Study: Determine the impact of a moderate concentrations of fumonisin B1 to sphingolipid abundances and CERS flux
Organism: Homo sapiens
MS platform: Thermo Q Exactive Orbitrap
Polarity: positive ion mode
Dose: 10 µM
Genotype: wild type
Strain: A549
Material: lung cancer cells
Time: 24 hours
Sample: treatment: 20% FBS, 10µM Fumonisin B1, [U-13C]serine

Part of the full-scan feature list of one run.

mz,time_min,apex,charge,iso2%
1467.967,16.26,2.6e5,-,-
698.595,16.26,1.7e5,-,-
1474.980,16.28,9.8e5,1,-
1001.837,16.28,4.3e5,-,-
1496.962,16.28,4.1e5,-,-
908.865,16.29,3.6e5,-,-
1435.398,16.30,1.7e5,1,-
841.802,16.30,1.6e5,-,-
960.808,16.31,1.7e5,-,-
1515.311,16.31,1.5e5,-,-
1510.357,16.32,3.2e5,1,-
929.837,16.33,2.2e5,-,-
1486.059,16.33,1.6e5,-,-
909.868,16.34,2.4e5,-,-
1516.315,16.34,1.5e5,-,-
917.265,16.34,2.4e5,-,-
844.785,16.34,1.7e5,-,-
1485.055,16.35,1.6e5,-,-
1814.498,16.37,3.5e5,1,68
915.764,16.37,2.7e5,2,-
839.790,16.37,2.3e5,1,-
917.764,16.37,1.7e5,2,-
541.507,16.38,9.6e5,1,-
1609.509,16.39,3.2e5,1,58
981.789,16.39,2.8e5,-,-
729.677,16.39,1.7e5,-,-
817.721,16.39,1.5e5,-,-
556.535,16.40,1.1e6,1,-
834.700,16.40,9.5e5,1,18
1813.499,16.40,2.4e5,-,-
843.781,16.40,2.4e5,-,-
854.797,16.40,1.6e5,-,-
1026.850,16.41,5.6e5,-,-
838.786,16.41,4.3e5,-,-
1015.947,16.41,2.5e5,-,-
1614.464,16.41,1.5e5,-,-
977.837,16.41,1.4e6,-,-
812.765,16.41,1.1e6,-,-
1027.853,16.44,3.9e5,-,-
808.740,16.46,6.7e5,-,-
1028.856,16.48,1.7e5,-,-
848.761,16.48,3.9e5,-,-
748.697,16.48,2.0e5,1,-
1481.020,16.49,2.4e5,-,-
1502.000,16.49,2.2e5,-,-
1522.978,16.50,2.2e5,-,-
1457.032,16.51,6.7e5,-,-
1499.992,16.51,5.0e5,-,-
809.743,16.51,3.5e5,1,-
982.791,16.51,2.4e5,-,-
1478.011,16.52,1.4e6,1,42
836.807,16.52,3.8e5,-,-
1435.040,16.52,3.7e5,1,39
941.781,16.52,1.7e5,1,-
1476.065,16.53,4.3e5,1,-
851.711,16.53,3.2e5,1,24
1500.996,16.54,4.5e5,-,-
1521.974,16.55,2.5e5,-,-
601.519,16.55,1.6e5,1,-
1458.035,16.55,3.2e5,-,-
1456.029,16.56,6.3e5,-,-
940.778,16.56,2.7e5,-,-
1439.995,16.56,1.8e5,1,45
620.566,16.57,4.0e5,1,-
922.859,16.58,3.9e5,-,-
772.688,16.59,2.0e5,-,-
608.567,16.59,1.6e5,-,-
563.540,16.61,1.9e5,-,-
770.682,16.62,1.3e6,-,-
918.844,16.62,3.5e5,-,-
775.637,16.62,3.4e5,-,-
837.811,16.62,2.6e5,-,-
991.716,16.62,1.7e5,1,-
975.742,16.63,4.6e5,1,-
902.730,16.63,3.0e5,1,-
668.577,16.63,1.6e5,1,-
1435.898,16.63,1.5e5,-,-
653.606,16.64,9.6e5,-,-
771.685,16.64,7.1e5,-,-
776.640,16.64,2.1e5,-,-
1277.261,16.65,1.8e5,-,-
910.823,16.68,2.0e5,-,-
1425.394,16.69,6.8e5,1,92
1424.393,16.69,4.8e5,-,-
901.727,16.69,4.5e5,-,-
867.821,16.69,1.8e5,1,-
879.812,16.69,8.2e5,-,-
603.535,16.69,7.2e5,-,-
883.764,16.69,5.9e5,-,-
898.736,16.69,3.9e5,-,-
654.609,16.69,2.5e5,-,-
1070.349,16.69,2.3e5,1,-
1278.265,16.69,1.9e5,1,-
962.912,16.71,2.7e5,1,30
1014.944,16.73,3.4e5,-,-
931.774,16.74,5.3e5,-,-
1068.350,16.74,2.5e5,1,-
1276.176,16.74,1.5e5,-,-
1270.217,16.75,2.5e5,1,42
866.819,16.75,2.3e5,-,-
